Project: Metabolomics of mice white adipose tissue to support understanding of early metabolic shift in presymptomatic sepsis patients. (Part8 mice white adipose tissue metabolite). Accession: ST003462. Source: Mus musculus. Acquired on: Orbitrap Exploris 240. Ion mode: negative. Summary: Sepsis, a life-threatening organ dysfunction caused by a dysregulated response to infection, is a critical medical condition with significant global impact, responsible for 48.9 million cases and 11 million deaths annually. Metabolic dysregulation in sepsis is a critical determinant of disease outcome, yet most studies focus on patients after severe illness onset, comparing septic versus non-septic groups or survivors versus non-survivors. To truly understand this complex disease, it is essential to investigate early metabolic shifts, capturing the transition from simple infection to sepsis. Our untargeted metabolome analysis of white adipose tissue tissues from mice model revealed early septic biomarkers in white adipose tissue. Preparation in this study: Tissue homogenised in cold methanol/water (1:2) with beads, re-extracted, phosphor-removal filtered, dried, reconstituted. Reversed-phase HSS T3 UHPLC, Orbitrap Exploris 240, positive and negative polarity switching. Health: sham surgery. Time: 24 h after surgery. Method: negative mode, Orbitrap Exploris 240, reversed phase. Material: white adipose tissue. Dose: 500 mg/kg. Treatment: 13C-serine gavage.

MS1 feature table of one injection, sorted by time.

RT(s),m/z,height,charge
95,319.878,7.7e4,-
95,281.905,4.6e4,-
95,418.864,4.6e4,-
95,338.891,4.4e4,-
96,115.004,2.4e5,-
96,325.913,1.5e5,1
96,351.861,1.1e5,-
96,353.858,9.9e4,-
96,358.045,5.1e4,-
96,377.953,4.7e4,-
96,313.889,4.4e4,-
96,214.861,4.0e4,-
96,221.902,9.9e4,-
96,257.879,7.1e4,-
96,222.910,4.9e4,-
96,232.940,4.9e4,-
97,125.018,2.9e5,-
97,228.081,1.8e5,-
97,387.114,6.4e4,-
97,169.008,5.8e4,-
97,319.028,4.4e4,-
98,275.089,2.8e5,1
98,256.955,1.2e5,-
98,549.168,1.2e5,-
98,183.848,1.0e5,-
98,339.838,8.9e4,1
98,297.874,4.5e4,-
98,102.949,2.5e5,-
98,187.861,9.3e4,-
98,238.858,4.4e4,-
98,228.960,4.2e4,-
100,100.934,2.6e5,-
100,257.915,1.1e5,-
100,287.926,6.6e4,-
100,259.912,5.1e4,-
100,289.923,4.2e4,-
101,197.808,1.8e5,-
101,221.842,1.7e5,-
101,255.822,1.5e5,-
101,195.811,1.4e5,-
101,257.819,1.4e5,-
101,199.805,8.9e4,-
101,329.900,5.2e4,-
101,259.816,5.1e4,-
101,177.845,3.9e4,-
101,219.845,2.6e5,-
102,265.851,5.5e4,-
104,465.787,6.7e4,-
104,102.934,6.5e4,-
104,169.907,4.6e4,-
104,275.919,4.3e4,-
104,161.850,3.0e5,-
104,163.847,2.6e5,-
104,209.834,2.3e5,-
104,129.936,2.2e5,-
104,116.929,2.1e5,-
104,219.863,1.8e5,-
104,187.874,1.6e5,-
104,129.867,1.5e5,-
104,163.941,1.3e5,-
104,199.899,1.3e5,-
104,123.902,1.3e5,-
104,173.926,1.2e5,-
104,189.870,1.1e5,-
104,144.923,1.0e5,-
104,213.873,1.0e5,-
104,238.875,9.7e4,-
104,119.908,9.1e4,-
104,223.902,8.8e4,-
104,123.878,8.5e4,-
104,228.846,7.9e4,-
104,143.884,7.8e4,-
104,148.879,7.6e4,-
104,133.907,7.6e4,-
104,293.885,7.1e4,-
104,165.844,7.0e4,-
104,85.947,6.6e4,-
104,283.856,6.1e4,-
104,248.904,5.2e4,-
104,265.890,5.2e4,-
104,230.843,5.0e4,-
104,91.912,4.9e4,-
104,210.879,4.8e4,-
104,145.881,4.5e4,-
104,157.863,4.3e4,-
104,463.794,4.2e4,-
104,163.897,4.2e4,-
104,141.912,4.2e4,-
104,179.842,4.1e4,-
104,303.913,4.1e4,-
104,240.872,4.0e4,-
104,134.895,4.0e4,-
104,285.853,3.9e4,-
105,201.136,5.9e4,-
105,252.916,4.5e4,-
105,315.865,4.0e4,-
107,230.115,1.3e5,-
107,251.913,4.9e4,-
107,352.854,4.1e4,-
107,307.856,1.1e5,-
107,267.848,3.9e4,-
108,326.830,5.7e4,-
109,102.949,2.7e5,-
109,254.982,6.0e4,-
109,226.996,3.0e5,1
109,173.009,1.2e5,-
109,172.868,1.2e5,-
109,241.945,1.0e5,-
109,253.971,9.0e4,-
109,175.942,4.8e4,-
109,287.002,4.3e4,-
109,278.910,4.3e4,-
109,361.010,4.2e4,-
110,378.073,3.0e5,-
110,251.973,2.8e5,-
110,270.010,2.8e5,-
110,288.078,2.7e5,-
110,250.965,2.2e5,-
110,419.933,2.1e5,1
110,400.055,1.8e5,-
110,446.061,1.7e5,-
110,328.982,1.7e5,-
110,128.878,1.4e5,-
110,240.937,1.2e5,-
110,407.016,9.7e4,-
110,143.935,9.1e4,-
110,252.962,8.4e4,-
110,582.866,8.0e4,1
110,242.934,7.8e4,-
110,307.000,7.5e4,-
110,349.868,7.4e4,-
110,349.120,6.9e4,-
110,205.968,6.8e4,-
110,373.927,6.1e4,-
110,242.015,6.1e4,-
110,374.987,6.0e4,-
110,243.942,6.0e4,-
110,318.953,5.9e4,-
110,319.028,5.8e4,-
110,378.930,5.7e4,-
110,407.932,5.6e4,-
110,319.961,5.4e4,-
110,258.999,5.3e4,-
110,232.041,5.2e4,-
110,103.920,5.1e4,-
110,241.012,5.1e4,-
110,653.940,4.8e4,-
110,273.972,4.7e4,-
110,276.913,4.6e4,-
110,213.918,4.6e4,-
110,158.908,4.5e4,-
110,329.990,4.5e4,-
110,234.007,4.1e4,-
110,218.013,3.9e4,-
111,126.881,2.2e5,-
111,170.871,1.8e5,-
111,164.836,1.6e5,-
111,136.910,1.5e5,-
111,304.869,1.5e5,-
111,348.859,1.4e5,-
111,101.941,1.1e5,-
111,138.907,5.3e4,-
111,193.877,5.0e4,-
111,248.887,4.9e4,-
111,92.920,4.3e4,-
111,197.890,4.3e4,-
111,149.887,4.1e4,-
111,159.894,4.0e4,-
111,134.988,9.2e4,-
111,344.866,6.7e4,-
111,334.838,5.5e4,-
111,162.893,5.4e4,-
111,153.900,4.7e4,-
112,136.863,1.9e5,-
112,665.215,4.0e4,-
114,116.928,1.5e5,-
114,422.953,9.8e4,-
114,381.091,9.8e4,-
114,274.859,5.7e4,-
114,421.945,4.3e4,-
115,272.173,7.9e4,-
116,180.900,1.7e5,-
116,187.861,1.1e5,-
116,183.848,1.0e5,-
116,180.973,9.6e4,-
116,189.858,7.1e4,-
116,185.845,6.3e4,-
116,238.858,6.3e4,-
116,305.992,5.8e4,-
116,182.897,5.2e4,-
116,272.958,5.2e4,-
116,240.855,4.6e4,-
116,172.830,5.8e4,-
116,128.035,4.9e4,-
116,258.978,4.6e4,-
116,210.950,3.9e4,-
117,221.842,1.7e5,-
117,116.035,4.9e4,-
117,250.929,4.4e4,-
118,355.910,1.5e5,-
118,353.913,1.4e5,-
118,321.930,1.2e5,-
118,340.943,9.5e4,-
118,315.941,7.6e4,-
118,309.041,7.2e4,-
118,395.953,5.8e4,-
118,244.167,4.1e4,-
118,281.046,3.9e4,-
118,155.874,2.8e5,-
118,102.949,2.7e5,-
118,157.872,1.7e5,-
118,231.871,8.4e4,-
118,159.869,5.2e4,-
119,229.874,2.2e5,-
119,336.859,1.3e5,-
119,168.836,5.3e4,-
119,259.816,4.3e4,-
119,275.880,4.2e4,-
120,219.845,2.5e5,-
120,255.822,1.2e5,-
120,257.819,1.2e5,-
120,265.851,6.0e4,-
120,267.848,4.5e4,-
121,238.875,8.7e4,-
121,203.844,3.9e4,-
121,511.793,8.2e4,-
121,338.859,5.7e4,-
121,494.790,5.3e4,1
122,239.903,1.2e5,-
122,453.786,5.2e4,-
122,221.947,4.5e4,-
122,656.715,4.1e4,-
123,129.936,2.9e5,-
123,163.847,2.8e5,-
123,161.850,2.8e5,-
123,209.834,2.5e5,-
123,187.874,1.9e5,-
123,199.899,1.5e5,-
123,144.923,1.4e5,-
123,129.867,1.4e5,-
123,153.912,1.2e5,-
123,189.870,1.2e5,-
123,173.926,1.2e5,-
123,119.908,1.1e5,-
123,179.936,1.1e5,-
123,213.873,9.5e4,-
123,143.884,9.5e4,-
123,123.878,9.0e4,-
123,85.947,8.6e4,-
123,293.885,7.9e4,-
123,228.846,7.8e4,-
123,165.844,7.7e4,-
123,283.856,7.1e4,-
123,248.904,6.0e4,-
123,145.881,5.9e4,-
123,265.890,5.8e4,-
123,226.901,5.3e4,-
123,101.934,5.3e4,-
123,230.843,5.2e4,-
123,275.919,5.0e4,-
123,157.863,4.9e4,-
123,134.895,4.8e4,-
123,210.879,4.6e4,-
123,352.854,4.4e4,-
123,115.921,4.4e4,-
123,179.842,4.2e4,-
123,242.887,4.1e4,-
123,285.853,4.1e4,-
125,155.952,2.1e5,-
125,241.974,1.5e5,-
125,174.041,1.4e5,-
125,199.978,1.2e5,-
125,225.957,9.2e4,-
125,99.926,7.9e4,-
125,171.896,5.3e4,-
125,172.947,4.4e4,-
126,183.947,1.5e5,-
126,221.012,1.4e5,-
126,233.947,1.4e5,-
126,227.973,1.4e5,-
126,71.014,1.0e5,-
126,201.038,1.0e5,-
126,201.071,5.2e4,-
126,218.982,4.4e4,-
126,190.052,4.0e4,-
126,424.932,4.0e4,-
126,432.916,3.9e4,-
126,263.008,3.9e4,-
126,187.978,2.8e5,1
126,102.949,2.6e5,-
126,144.959,2.4e5,-
126,229.972,2.2e5,-
126,203.014,1.8e5,1
126,420.916,1.5e5,1
126,87.009,1.4e5,-
126,185.962,1.3e5,-
126,234.976,1.2e5,-
126,115.021,9.7e4,-
126,375.918,9.2e4,-
126,464.942,9.0e4,1
126,242.979,8.1e4,-
126,390.906,5.9e4,-
126,143.952,5.6e4,-
126,240.984,5.5e4,-
126,323.007,5.2e4,-
126,535.830,5.1e4,1
126,411.895,4.1e4,-
126,236.971,4.1e4,-
126,304.935,3.9e4,-
126,423.925,3.9e4,-
127,346.880,2.1e5,1
127,332.900,2.1e5,1
127,376.926,1.3e5,1
127,377.897,1.2e5,1
127,392.885,8.5e4,1
127,189.957,6.0e4,-
127,196.957,4.2e4,-
128,186.923,1.6e5,-
128,188.921,1.2e5,-
128,214.897,1.0e5,-
128,339.838,7.7e4,-
128,322.872,7.0e4,-
128,216.894,6.8e4,-
128,410.887,5.2e4,-
128,334.880,9.8e4,-
128,256.911,7.5e4,-
128,367.869,7.1e4,-
128,267.944,5.7e4,-
128,264.912,5.3e4,-
128,176.925,3.9e4,-
129,244.130,1.4e5,-
129,262.909,1.1e5,-
129,259.910,7.9e4,-
129,260.909,7.7e4,-
129,261.910,4.8e4,-
129,258.909,4.5e4,-
130,225.915,5.1e4,-
131,213.889,2.8e5,-
131,215.886,1.9e5,-
131,223.918,1.7e5,-
131,169.899,7.5e4,-
131,179.928,5.8e4,-
131,173.963,6.7e4,-
132,217.119,2.0e5,1
132,379.877,6.6e4,-
132,369.848,5.5e4,-
133,201.957,8.2e4,-
133,157.968,5.2e4,-
133,341.984,5.1e4,-
134,123.902,7.7e4,-
135,405.975,1.1e5,1
135,404.966,4.8e4,-
138,289.937,7.3e4,-
138,111.009,5.8e4,-
139,99.926,4.0e4,-
139,102.949,2.7e5,-
139,102.934,6.4e4,-
140,148.044,2.3e5,-
140,272.909,1.6e5,-
140,293.975,1.4e5,-
140,282.937,1.3e5,-
140,396.012,1.2e5,-
140,451.905,1.1e5,1
140,274.905,9.8e4,-
140,360.953,8.2e4,-
140,310.882,8.0e4,-
140,614.838,7.6e4,1
140,248.976,7.3e4,-
140,308.885,7.2e4,-
140,326.964,6.8e4,-
140,336.993,6.7e4,-
140,283.945,6.6e4,-
140,273.917,6.3e4,-
140,301.982,5.5e4,-
140,168.836,5.1e4,-
140,290.987,4.1e4,-
141,157.872,1.8e5,-
141,128.878,9.1e4,-
141,187.861,8.8e4,-
141,170.833,8.5e4,-
141,256.955,8.4e4,-
141,183.848,6.0e4,-
141,159.869,5.0e4,-
141,172.830,4.8e4,-
141,212.882,4.0e4,-
142,189.858,4.4e4,-
142,210.885,4.3e4,-
142,161.850,1.8e5,-
142,163.847,1.7e5,-
142,209.834,1.7e5,-
142,129.867,1.3e5,-
142,148.879,7.7e4,-
142,133.907,7.7e4,-
142,293.885,7.3e4,-
142,119.907,6.4e4,-
142,165.844,6.1e4,-
142,265.890,5.7e4,-
142,228.846,5.4e4,-
142,145.881,4.7e4,-
142,157.863,4.3e4,-
